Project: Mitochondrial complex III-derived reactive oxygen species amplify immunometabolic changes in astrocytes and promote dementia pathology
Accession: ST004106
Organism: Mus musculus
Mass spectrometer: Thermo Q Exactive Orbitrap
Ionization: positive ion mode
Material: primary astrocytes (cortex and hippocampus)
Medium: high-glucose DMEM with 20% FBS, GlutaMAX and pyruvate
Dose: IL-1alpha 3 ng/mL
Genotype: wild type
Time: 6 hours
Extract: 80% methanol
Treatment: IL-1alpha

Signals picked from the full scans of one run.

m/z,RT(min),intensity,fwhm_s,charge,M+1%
416.212,7.46,8.0e4,10,-,-
418.140,7.46,5.5e4,10,-,-
440.122,7.46,4.8e4,11,-,-
298.111,7.46,4.5e4,7,-,-
244.066,7.46,3.8e4,13,-,-
227.037,7.48,2.1e5,11,1,12
138.055,7.48,1.6e5,16,-,-
246.082,7.48,1.3e5,14,1,16
128.953,7.48,5.8e4,49,-,-
262.977,7.51,4.6e4,18,-,-
369.048,7.51,4.0e4,9,-,-
178.086,7.53,3.3e5,13,1,8
85.076,7.53,3.7e4,65,-,-
247.003,7.55,3.2e5,46,1,11
104.992,7.55,1.3e5,118,-,-
329.006,7.55,8.8e4,19,-,-
264.017,7.55,6.2e4,26,-,-
308.007,7.55,5.3e4,15,-,-
269.010,7.55,5.1e4,28,-,-
183.028,7.55,4.1e4,28,-,-
226.021,7.55,3.9e4,28,-,-
349.124,7.55,3.7e4,9,-,-
225.020,7.57,1.4e5,26,-,-
348.038,7.57,1.3e5,28,1,32
350.017,7.57,8.0e4,26,-,-
432.008,7.57,6.7e4,26,-,-
330.973,7.57,5.5e4,16,-,-
433.009,7.57,3.9e4,21,-,-
269.028,7.57,3.7e4,10,-,-
90.091,7.59,3.1e5,16,-,-
306.028,7.59,1.6e5,26,1,31
199.041,7.59,8.8e4,29,-,-
312.999,7.59,7.3e4,25,-,-
181.031,7.59,6.6e4,25,-,-
389.015,7.59,5.6e4,44,-,-
206.087,7.59,5.0e4,15,-,-
227.018,7.59,4.9e4,24,-,-
281.031,7.59,4.2e4,24,-,-
328.138,7.61,1.2e5,14,1,20
206.067,7.61,5.6e4,33,-,-
247.053,7.61,3.8e4,46,-,-
309.069,7.63,1.8e5,20,-,-
309.059,7.63,1.1e5,55,-,-
194.084,7.63,8.7e4,21,-,-
451.080,7.63,6.6e4,16,-,-
391.072,7.63,5.9e4,19,-,-
289.084,7.63,5.1e4,18,-,-
170.117,7.65,1.4e5,14,-,-
182.077,7.65,1.1e5,102,-,-
150.051,7.65,8.6e4,8,-,-
245.160,7.65,7.9e4,13,-,-
368.093,7.65,3.8e4,23,-,-
210.100,7.67,3.0e5,55,-,-
328.113,7.67,2.1e5,15,1,25
159.091,7.67,1.1e5,16,-,-
350.095,7.67,9.7e4,18,1,31
287.087,7.69,3.9e5,16,1,17
146.060,7.69,2.2e5,13,-,-
398.099,7.69,1.4e5,11,1,26
150.052,7.69,1.2e5,8,-,-
118.065,7.69,1.2e5,16,-,-
144.081,7.69,1.2e5,14,-,-
112.050,7.69,1.1e5,15,-,-
130.065,7.69,8.6e4,16,-,-
206.093,7.69,5.5e4,15,-,-
200.996,7.69,5.5e4,139,-,-
244.092,7.72,2.0e5,11,-,-
376.117,7.72,1.6e5,10,1,22
396.042,7.72,1.4e5,15,1,35
249.060,7.72,1.1e5,13,-,-
302.145,7.72,8.8e4,11,-,-
266.074,7.72,8.3e4,10,-,-
270.148,7.72,7.1e4,15,-,-
132.081,7.72,7.0e4,14,-,-
436.138,7.72,5.3e4,13,-,-
170.060,7.72,5.2e4,15,-,-
246.094,7.72,4.3e4,10,-,-
480.102,7.72,4.2e4,15,-,-
213.054,7.72,3.7e4,15,-,-
194.117,7.74,2.9e5,113,1,15
294.154,7.74,1.1e5,28,-,-
194.022,7.74,8.4e4,15,-,-
357.044,7.74,6.5e4,15,-,-
525.168,7.74,5.9e4,10,-,-
184.065,7.74,5.3e4,92,-,-
312.021,7.74,5.0e4,25,-,-
425.063,7.74,4.2e4,11,-,-
315.034,7.74,3.8e4,16,-,-
273.075,7.76,2.5e5,15,1,17
321.078,7.76,2.1e5,10,1,19
343.060,7.76,1.9e5,10,1,18
151.058,7.76,1.6e5,11,-,-
254.080,7.76,9.9e4,14,-,-
313.055,7.76,9.9e4,16,-,-
312.071,7.76,7.7e4,15,1,32
205.088,7.76,5.8e4,11,-,-
470.129,7.76,5.4e4,9,-,-
224.112,7.76,5.4e4,20,-,-
485.071,7.76,3.9e4,10,-,-
295.056,7.78,1.5e5,14,-,-
336.033,7.78,1.3e5,16,1,23
354.031,7.78,6.8e4,15,-,-
497.076,7.78,6.7e4,15,1,49
359.024,7.78,5.9e4,15,-,-
270.004,7.78,5.3e4,18,-,-
478.044,7.78,5.2e4,13,-,-
538.053,7.78,3.9e4,15,-,-
165.044,7.80,1.1e5,50,-,-
355.065,7.84,4.6e4,18,-,-
165.063,7.84,3.9e4,41,-,-
372.186,7.92,7.3e4,14,-,-
342.032,7.95,4.0e4,17,-,-
253.051,7.97,2.4e5,17,-,-
165.044,7.97,1.5e5,31,-,-
367.033,7.97,7.5e4,12,-,-
314.056,7.97,6.0e4,21,-,-
340.053,7.97,4.6e4,17,-,-
449.073,7.97,4.3e4,12,-,-
316.036,7.99,7.7e4,16,1,29
324.038,7.99,7.5e4,12,1,33
166.072,7.99,6.4e4,15,-,-
158.117,7.99,5.2e4,24,-,-
277.014,8.01,2.1e5,17,1,16
195.011,8.01,1.5e5,17,1,15
337.022,8.01,9.7e4,22,-,-
135.003,8.01,7.6e4,14,-,-
307.024,8.01,7.3e4,11,-,-
255.049,8.01,6.6e4,17,-,-
369.012,8.01,5.4e4,15,-,-
118.122,8.01,3.7e4,54,-,-
380.046,8.01,3.7e4,20,-,-
235.003,8.01,3.6e4,15,-,-
295.062,8.03,2.6e5,15,1,28
339.052,8.03,1.7e5,16,-,-
341.031,8.03,1.1e5,17,-,-
366.049,8.03,1.1e5,11,-,-
305.162,8.03,9.3e4,11,-,-
297.041,8.03,8.2e4,16,-,-
206.067,8.03,6.2e4,14,-,-
449.036,8.03,6.0e4,15,1,43
294.028,8.03,4.7e4,21,-,-
195.061,8.03,4.0e4,16,-,-
539.055,8.03,3.9e4,10,-,-
148.097,8.05,4.3e5,16,1,7
468.068,8.05,1.0e5,12,1,44
337.072,8.05,9.2e4,17,1,33
419.025,8.05,7.0e4,20,-,-
206.087,8.05,5.9e4,22,-,-
509.044,8.05,4.7e4,15,-,-
214.056,8.05,4.6e4,16,-,-
341.048,8.05,4.2e4,19,-,-
410.038,8.05,4.1e4,12,-,-
412.018,8.05,4.0e4,15,-,-
130.086,8.07,3.5e5,29,-,-
378.049,8.07,1.1e5,21,-,-
396.047,8.07,7.4e4,16,-,-
439.059,8.07,7.1e4,20,-,-
263.027,8.07,5.3e4,26,-,-
254.052,8.07,5.1e4,17,-,-
166.107,8.07,4.9e4,39,-,-
379.050,8.07,4.9e4,19,-,-
438.057,8.09,1.4e5,21,-,-
336.039,8.09,7.1e4,16,1,24
206.067,8.09,6.9e4,36,-,-
227.087,8.09,4.5e4,21,-,-
440.054,8.11,5.2e4,22,-,-
479.033,8.11,5.2e4,20,-,-
157.061,8.13,4.8e4,12,-,-
185.059,8.15,1.9e5,224,-,-
165.044,8.15,1.7e5,53,-,-
158.081,8.15,5.8e4,22,-,-
228.097,8.15,4.4e4,12,-,-
446.072,8.17,4.2e4,26,-,-
155.081,8.17,3.9e4,27,-,-
394.080,8.17,3.7e4,9,-,-
304.061,8.19,1.8e5,21,1,17
206.087,8.19,6.1e4,19,-,-
466.106,8.19,4.4e4,26,-,-
467.102,8.19,4.0e4,24,-,-
184.062,8.22,1.4e5,230,-,-
270.148,8.22,6.9e4,22,-,-
322.059,8.22,5.5e4,24,-,-
385.093,8.22,4.5e4,19,-,-
324.088,8.22,4.3e4,24,-,-
366.067,8.22,4.1e4,22,-,-
322.109,8.24,1.9e5,19,1,32
364.069,8.24,1.6e5,26,-,-
361.119,8.24,1.2e5,15,1,32
117.113,8.24,1.2e5,78,-,-
280.099,8.24,1.1e5,21,1,32
368.078,8.24,8.0e4,19,-,-
341.104,8.24,7.6e4,17,-,-
282.079,8.24,5.9e4,16,-,-
503.130,8.24,3.7e4,14,-,-
118.089,8.26,2.9e5,15,-,-
222.059,8.26,2.7e5,15,-,-
320.142,8.26,1.8e5,12,1,28
421.127,8.26,1.1e5,14,1,38
245.149,8.26,7.6e4,15,-,-
125.027,8.26,5.5e4,87,-,-
379.117,8.26,4.5e4,12,-,-
156.102,8.28,2.0e5,14,-,-
366.099,8.28,1.1e5,19,-,-
399.145,8.28,9.3e4,12,-,-
423.107,8.28,7.6e4,15,-,-
456.203,8.28,7.4e4,9,-,-
364.120,8.28,7.4e4,15,1,36
474.214,8.28,6.9e4,10,-,-
279.058,8.28,6.5e4,17,-,-
250.050,8.28,6.3e4,14,-,-
418.176,8.28,6.3e4,9,-,-
367.100,8.28,4.9e4,20,-,-
397.182,8.28,4.8e4,6,-,-
223.059,8.28,4.8e4,17,-,-
535.243,8.28,4.7e4,5,-,-
228.072,8.28,4.2e4,108,-,-
325.072,8.28,4.1e4,22,-,-
202.074,8.28,3.9e4,12,-,-
374.213,8.30,3.3e5,9,1,19
298.160,8.30,2.9e5,11,1,20
200.076,8.30,2.2e5,15,-,-
116.066,8.30,1.5e5,7,-,-
260.097,8.30,1.4e5,15,-,-
396.194,8.30,1.2e5,10,1,27
222.108,8.30,1.1e5,14,-,-
339.137,8.30,1.1e5,12,-,-
162.050,8.30,1.1e5,14,-,-
175.119,8.30,9.4e4,17,-,-
244.078,8.30,9.3e4,19,-,-
96.081,8.30,8.3e4,11,-,-
478.185,8.30,7.7e4,11,-,-
343.083,8.30,7.5e4,20,-,-
323.093,8.30,6.4e4,16,-,-
396.181,8.30,6.2e4,9,2,78
347.172,8.30,5.6e4,7,-,-
538.194,8.30,5.4e4,12,-,-
187.108,8.30,4.5e4,24,-,-
376.147,8.30,4.1e4,14,-,-
398.161,8.30,3.9e4,7,-,-
136.042,8.30,3.7e4,12,-,-
234.076,8.32,1.7e5,12,-,-
394.179,8.32,1.3e5,11,-,-
375.145,8.32,9.4e4,12,-,-
117.068,8.32,8.6e4,6,-,-
116.065,8.32,8.3e4,11,-,-
218.087,8.32,6.0e4,15,-,-
420.143,8.32,6.0e4,14,-,-
522.162,8.32,5.0e4,16,-,-
401.124,8.32,4.5e4,12,-,-
224.056,8.32,4.5e4,16,-,-
164.092,8.32,4.0e4,7,-,-
198.087,8.34,2.1e5,15,-,-
372.197,8.34,1.9e5,10,1,28
315.139,8.34,1.9e5,10,1,19
118.092,8.34,1.8e5,14,-,-
157.097,8.34,1.7e5,15,-,-
296.145,8.34,1.2e5,11,-,-
160.097,8.34,1.0e5,16,-,-
192.074,8.34,6.1e4,12,-,-
396.173,8.34,4.9e4,7,-,-
472.198,8.34,4.6e4,9,-,-
346.163,8.34,4.2e4,7,-,-
476.170,8.34,4.1e4,9,-,-
416.161,8.34,3.9e4,9,-,-
70.065,8.36,2.2e5,14,-,-
219.097,8.36,1.2e5,15,-,-
370.182,8.36,6.0e4,9,-,-
365.071,8.36,4.9e4,24,-,-
392.163,8.36,4.8e4,6,-,-
318.127,8.36,4.4e4,12,-,-
74.096,8.38,3.9e5,41,1,6
241.154,8.38,1.7e5,17,-,-
165.058,8.38,1.5e5,138,-,-
198.061,8.38,1.4e5,14,-,-
165.056,8.38,1.3e5,67,-,-
337.121,8.38,9.3e4,10,-,-
252.082,8.38,5.2e4,16,-,-
169.133,8.38,4.4e4,94,-,-
313.123,8.38,4.2e4,9,-,-
423.094,8.38,3.7e4,24,-,-
465.105,8.40,8.9e4,25,-,-
286.033,8.40,5.4e4,24,-,-
242.062,8.40,5.2e4,12,-,-
258.082,8.40,5.1e4,12,-,-
160.034,8.40,4.8e4,12,-,-
116.077,8.40,4.5e4,12,-,-
261.069,8.42,1.7e5,14,-,-
302.045,8.42,5.8e4,12,-,-
181.162,8.42,4.8e4,102,-,-
201.072,8.42,4.2e4,76,-,-
203.139,8.44,3.6e5,14,1,10
220.043,8.44,6.0e4,15,-,-
362.054,8.44,5.7e4,12,-,-
332.106,8.44,4.4e4,10,-,-
168.076,8.44,3.9e4,30,-,-
328.159,8.46,7.7e4,11,-,-
206.086,8.46,6.3e4,16,-,-
329.119,8.46,5.3e4,7,-,-
180.109,8.46,4.4e4,24,-,-
463.089,8.46,4.0e4,14,-,-
506.081,8.46,3.8e4,26,-,-
224.087,8.48,2.8e5,157,-,-
202.056,8.48,2.0e5,131,1,13
158.092,8.48,1.4e5,15,-,-
204.086,8.48,4.6e4,21,-,-
253.066,8.50,2.3e5,14,1,13
294.093,8.50,1.9e5,15,-,-
165.045,8.50,1.7e5,28,-,-
235.066,8.50,1.6e5,15,-,-
257.048,8.50,6.0e4,15,-,-
143.035,8.50,4.1e4,12,-,-
280.138,8.50,4.1e4,22,-,-
231.170,8.50,3.7e4,10,-,-
141.066,8.53,2.6e5,19,1,11
209.052,8.53,1.8e5,20,1,13
143.081,8.53,5.6e4,46,-,-
294.043,8.53,5.1e4,14,-,-
144.032,8.53,3.8e4,89,-,-
265.051,8.55,4.3e5,58,1,26
275.048,8.55,8.7e4,16,-,-
324.026,8.55,6.6e4,19,-,-
316.025,8.55,5.3e4,15,-,-
311.020,8.57,1.7e5,26,1,27
208.025,8.57,1.2e5,34,-,-
168.025,8.57,6.2e4,20,-,-
311.038,8.57,5.4e4,34,-,-
310.042,8.57,5.4e4,77,-,-
226.021,8.57,4.7e4,29,-,-
323.042,8.57,4.4e4,21,-,-
142.035,8.59,2.3e5,162,-,-
225.038,8.59,1.8e5,29,1,12
267.030,8.59,1.3e5,29,1,29
449.023,8.59,4.3e4,20,-,-
207.027,8.61,9.0e4,53,-,-
308.025,8.61,7.8e4,19,-,-
434.005,8.61,5.4e4,18,1,31
104.103,8.63,1.7e5,6,-,-
224.041,8.63,1.4e5,25,-,-
432.008,8.63,1.2e5,18,-,-
269.010,8.63,7.0e4,29,-,-
433.009,8.63,6.9e4,16,-,-
308.007,8.63,6.6e4,22,-,-
281.031,8.63,5.8e4,21,-,-
248.004,8.63,5.1e4,21,-,-
282.015,8.63,4.6e4,20,-,-
313.017,8.63,4.5e4,25,-,-
393.010,8.63,3.6e4,18,-,-
348.038,8.65,2.1e5,24,1,37
209.078,8.65,1.4e5,221,-,-
350.017,8.65,1.3e5,21,1,36
199.041,8.65,1.2e5,21,-,-
312.999,8.65,8.1e4,30,-,-
330.973,8.65,7.1e4,19,-,-
182.031,8.65,6.3e4,29,-,-
147.117,8.65,4.3e4,18,-,-
389.997,8.65,4.1e4,18,-,-
249.001,8.67,5.7e4,24,-,-
247.003,8.69,3.9e5,24,-,-
306.028,8.69,2.4e5,22,1,29
329.006,8.69,1.2e5,22,-,-
155.045,8.69,9.2e4,15,-,-
264.017,8.69,7.6e4,19,1,24
196.097,8.69,6.8e4,11,-,-
183.028,8.69,5.6e4,25,-,-
347.005,8.69,5.4e4,19,1,34
288.029,8.69,5.3e4,32,-,-
138.055,8.69,4.6e4,38,-,-
390.016,8.69,4.4e4,15,-,-
243.983,8.69,3.8e4,14,-,-
201.039,8.69,3.7e4,20,-,-
369.212,8.71,2.1e5,14,1,25
189.123,8.71,1.9e5,11,-,-
181.031,8.71,9.8e4,20,-,-
389.015,8.71,9.5e4,19,-,-
263.027,8.71,6.4e4,24,-,-
227.018,8.71,5.1e4,26,-,-
262.977,8.71,4.8e4,21,-,-
125.107,8.71,4.2e4,86,-,-
128.953,8.73,6.3e4,19,-,-
181.014,8.73,3.7e4,26,-,-
146.081,8.76,1.8e5,16,-,-
130.050,8.76,1.2e5,28,-,-
102.091,8.76,6.9e4,73,-,-
357.212,8.76,5.5e4,16,-,-
171.076,8.76,5.5e4,9,-,-
162.102,8.76,4.6e4,15,-,-
227.087,8.76,3.9e4,31,-,-
228.232,8.76,3.9e4,81,-,-
163.109,8.78,1.5e5,11,-,-
367.045,8.78,8.3e4,13,-,-
172.060,8.78,8.1e4,16,-,-
176.164,8.78,5.3e4,5,-,-
247.053,8.78,4.9e4,29,-,-
152.082,8.78,4.7e4,14,-,-
182.048,8.80,2.9e5,20,-,-
211.068,8.80,2.0e5,11,-,-
260.196,8.80,1.0e5,14,-,-
368.056,8.80,6.3e4,29,-,-
184.094,8.82,1.0e5,11,-,-
236.037,8.82,6.2e4,29,-,-
